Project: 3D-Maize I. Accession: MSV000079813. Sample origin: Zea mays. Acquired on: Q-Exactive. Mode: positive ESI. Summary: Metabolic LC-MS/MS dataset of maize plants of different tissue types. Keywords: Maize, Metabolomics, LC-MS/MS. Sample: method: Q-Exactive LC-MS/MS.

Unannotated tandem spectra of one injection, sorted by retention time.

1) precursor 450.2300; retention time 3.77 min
101.061 36
111.045 75
140.957 41
155.072 999
156.075 72
173.081 238
181.036 31
217.091 35
217.110 185
239.834 32
259.813 35
389.188 188
390.189 46
433.207 917
434.219 229

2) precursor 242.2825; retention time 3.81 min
81.071 6
83.087 6
95.087 7
121.102 8
130.160 7
142.161 124
143.164 11
179.145 11
180.177 7
184.209 30
186.222 66
187.227 7
210.133 7
225.151 8
226.184 39
226.219 9
242.284 999

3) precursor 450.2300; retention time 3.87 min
83.050 46
111.046 112
127.077 31
155.070 999
156.075 57
173.083 196
203.197 33
217.110 129
240.222 27
389.184 50
432.212 31
433.206 927
434.211 192

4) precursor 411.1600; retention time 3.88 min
87.045 23
327.012 21
411.162 999

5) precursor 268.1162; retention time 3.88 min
83.087 32
84.961 54
87.045 531
89.061 33
95.087 38
101.061 567
103.076 37
137.020 37
141.017 35
150.941 32
172.097 699
173.101 43
186.113 999
187.117 90
250.076 33
268.116 322

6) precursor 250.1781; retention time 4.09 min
86.061 54
87.045 70
90.978 42
103.077 39
111.046 62
161.082 45
165.834 39
173.082 60
203.942 54
217.111 54
244.772 46
250.182 999

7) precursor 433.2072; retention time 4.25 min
83.051 65
90.978 24
101.061 35
111.046 155
113.061 24
127.077 39
129.056 35
155.070 999
156.074 116
173.083 197
217.107 155
261.138 25
389.180 86
390.189 23
433.207 357

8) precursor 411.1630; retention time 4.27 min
87.046 24
90.978 25
166.116 20
232.933 23
301.144 75
337.212 32
411.162 999

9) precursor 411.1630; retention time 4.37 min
205.108 24
301.144 31
337.210 33
391.337 28
411.163 999

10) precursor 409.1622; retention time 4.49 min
289.109 8
409.162 999

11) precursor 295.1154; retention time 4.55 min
81.071 43
84.961 50
87.045 198
90.978 225
95.087 70
133.066 50
160.924 53
165.005 53
172.100 218
183.009 52
189.215 49
204.933 66
232.927 402
250.939 379
295.116 999

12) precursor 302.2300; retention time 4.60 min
84.961 64
87.045 103
90.978 110
95.087 133
103.081 64
109.103 68
113.060 999
114.065 389
135.051 69
177.093 61
195.176 93
221.159 78
223.172 220
256.267 133
267.199 220

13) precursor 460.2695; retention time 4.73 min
107.087 56
119.086 999
120.090 117
135.082 245
293.108 28

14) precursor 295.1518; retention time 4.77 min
78.956 57
81.071 69
84.961 93
87.045 263
90.978 431
103.077 67
107.087 74
109.103 90
119.901 60
121.102 83
123.082 75
133.065 999
172.099 309
232.930 301
239.962 67
249.151 423
250.941 232
279.200 256

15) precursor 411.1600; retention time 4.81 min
87.045 26
111.117 26
124.927 21
194.232 21
301.145 25
337.210 32
411.162 999

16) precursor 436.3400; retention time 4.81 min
78.771 81
104.495 70
129.300 75
149.023 999
167.035 142
171.852 74

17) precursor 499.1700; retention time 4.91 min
84.912 25
86.097 999
98.977 127
116.988 97
119.087 41
124.992 20
132.916 21
134.998 33
143.004 208
161.012 296
165.885 21
185.015 188
186.019 23
203.025 46
251.063 95
259.068 31
265.077 25
269.072 26
277.078 124
398.148 22
453.166 94
454.172 35
471.169 168
472.177 43
489.187 33
499.164 293

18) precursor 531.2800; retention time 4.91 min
89.007 32
91.055 35
100.113 28
116.109 75
117.140 34
119.086 999
120.089 107
133.065 165
143.016 158

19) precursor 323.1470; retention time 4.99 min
81.071 28
93.071 28
95.087 20
109.103 20
121.102 34
123.118 21
129.980 19
143.180 20
155.032 19
155.072 32
173.082 45
217.111 108
240.866 18
251.129 101
277.181 23
277.219 30
279.197 25
289.187 25
323.147 999

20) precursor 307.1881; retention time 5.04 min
81.071 199
83.050 183
87.045 205
95.087 242
107.086 181
109.102 193
121.103 147
171.120 153
173.083 243
175.041 277
179.052 198
261.187 734
263.166 605
263.201 154
267.252 155
273.984 167
286.113 286
289.144 999
291.201 654

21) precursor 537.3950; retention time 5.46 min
264.273 10
537.395 999

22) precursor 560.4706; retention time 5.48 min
81.071 210
89.061 300
89.069 165
91.055 190
93.071 361
105.071 202
107.087 375
109.103 172
133.087 280
135.118 304
143.018 803
163.113 374
227.131 952
283.159 263
297.741 184
335.264 999
441.746 203
459.069 207

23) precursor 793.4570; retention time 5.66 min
79.055 33
81.035 29
81.071 94
83.087 20
86.097 263
89.061 32
93.071 32
95.087 130
97.030 37
105.071 22
109.102 31
111.082 21
121.103 34
125.002 37
146.982 419
184.073 999
185.079 24
193.125 28
195.006 89
243.086 26
297.168 172
298.173 24
419.327 21
447.350 22
515.247 288
516.261 97
519.292 192
520.307 75
597.498 71
610.497 24
611.472 27
621.497 106
622.503 36
623.509 23
745.482 40
775.318 20

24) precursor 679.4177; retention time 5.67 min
184.073 44
219.175 18
679.418 999

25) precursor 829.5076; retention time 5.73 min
75.958 11
79.056 17
81.071 53
85.029 35
86.097 16
89.061 30
91.056 15
93.071 29
95.086 20
97.030 23
101.025 15
105.071 13
107.087 16
117.092 12
121.103 23
122.020 17
171.930 15
184.074 98
186.845 15
232.891 12
243.087 22
333.209 68
519.292 204
520.295 93
551.294 131
552.300 65
829.506 999

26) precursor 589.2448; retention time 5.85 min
81.071 7
85.077 28
87.045 5
95.087 7
107.087 5
109.102 8
110.072 7
135.119 5
149.134 6
429.211 6
442.220 5
443.229 20
456.237 7
457.250 11
458.210 8
459.221 10
471.226 30
472.233 24
473.239 11
474.249 7
483.224 10
484.229 8
485.233 126
486.239 51
487.256 28
501.234 11
513.234 9
529.224 150
530.228 102
531.236 105
532.254 6
534.408 6
561.254 6
589.244 999

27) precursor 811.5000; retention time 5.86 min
79.055 15
81.071 46
83.087 11
85.030 36
85.077 11
89.061 11
91.040 13
93.071 17
95.087 43
97.030 29
101.024 10
105.071 15
107.086 16
109.102 10
117.093 9
121.103 12
127.041 11
131.087 13
133.088 12
133.102 12
184.073 65
243.088 46
313.278 46
315.192 78
321.188 10
335.260 18
367.793 8
371.224 11
519.291 206
520.295 78
533.273 149
534.285 45
535.294 31
551.508 11
649.455 10
811.496 999

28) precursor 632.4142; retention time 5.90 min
81.071 153
85.077 50
89.061 40
93.071 49
95.087 126
105.071 52
106.053 37
107.086 61
109.103 51
121.103 50
145.104 49
148.115 39
165.093 77
193.088 67
207.104 38
211.096 992
212.101 139
219.011 44
221.157 69
266.141 68
271.120 132
293.176 84
308.156 51
335.262 77
337.279 65
339.295 167
455.818 49
572.398 91
573.401 47
589.329 43
632.412 999

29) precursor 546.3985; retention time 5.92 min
89.061 25
95.087 70
121.066 76
139.077 303
163.077 50
167.071 202
168.075 26
183.068 59
184.071 24
185.081 999
186.085 113
209.084 26
227.094 47
245.106 64
255.089 20
265.146 26

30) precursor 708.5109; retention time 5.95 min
327.077 119
328.081 25
383.140 329
384.144 92
439.203 603
440.206 204
441.209 24
495.266 999
496.269 407
497.272 53
551.328 470
552.332 222
553.334 34
607.391 474
608.394 262
609.398 40
663.453 366
664.456 234
665.459 47

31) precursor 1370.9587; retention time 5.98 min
327.077 30
383.141 139
384.143 24
439.203 411
440.206 98
495.266 999
496.269 264
551.328 609
552.332 184
607.391 493
608.394 183
663.453 665
664.457 266
665.461 26
708.511 70
709.513 31

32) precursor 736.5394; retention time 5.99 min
75.100 681
81.071 93
95.087 49
144.103 168
162.114 40
164.010 92
236.149 999
237.154 56
304.266 57
434.293 41
439.213 51
456.376 217
457.378 51
474.377 410
480.376 89
495.275 204
496.277 75
498.379 50
520.448 265
534.463 45
551.336 74
597.414 53
597.500 223
607.395 77
663.460 70

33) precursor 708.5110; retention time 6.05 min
327.078 89
328.082 24
383.141 265
384.144 65
439.203 518
440.206 181
495.266 999
496.269 393
497.271 47
551.328 487
552.331 244
553.334 35
607.391 505
608.394 290
609.399 39
663.453 393
664.457 241
665.459 40

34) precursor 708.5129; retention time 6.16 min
308.153 28
327.084 113
383.141 331
384.146 114
439.203 577
440.209 182
495.199 38
495.266 999
496.270 411
497.279 56
551.328 471
552.253 27
552.330 235
553.339 27
607.391 590
608.393 251
609.405 26
663.454 437
664.458 260
665.472 68

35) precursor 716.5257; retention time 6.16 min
79.055 32
81.071 213
83.083 27
83.087 143
85.077 53
85.103 63
89.061 28
95.087 265
97.066 27
97.102 46
109.103 131
123.118 62
133.087 39
133.102 35
201.765 35
267.091 36
278.945 28
307.006 35
313.280 31
339.236 50
575.504 999
576.508 518
577.519 68
600.520 62
611.486 43
654.980 30

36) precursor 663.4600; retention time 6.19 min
81.071 123
83.087 32
85.077 39
89.061 50
102.067 27
107.087 50
293.211 351
293.810 32
327.078 324
328.089 36
337.278 104
367.253 37
383.141 505
384.148 61
439.203 632
440.217 160
495.266 999
496.271 408
497.282 35
551.330 473
552.342 185
597.424 66
607.395 348
608.404 167
629.493 115
663.464 84

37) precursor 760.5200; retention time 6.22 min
86.097 115
125.000 58
184.073 999
185.077 187
186.078 61
571.473 126
572.476 61

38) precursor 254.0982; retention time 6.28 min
86.061 22
87.045 536
88.049 20
101.061 20
107.087 25
109.102 26
172.075 25
172.097 999
173.100 98
186.114 30
237.188 22
254.099 144

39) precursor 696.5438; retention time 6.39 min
81.071 31
83.087 23
93.071 63
94.066 34
95.086 29
105.071 29
109.103 28
119.086 128
121.102 44
133.102 20
250.258 68
262.228 45
262.253 999
263.256 195
272.262 64
280.268 69
311.300 64
516.478 135
517.490 26
518.499 30
534.494 20

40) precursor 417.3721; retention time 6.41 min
83.087 28
87.045 246
95.087 35
107.087 21
109.103 30
149.025 44
172.098 22
202.094 22
202.110 129
336.657 23
417.371 999
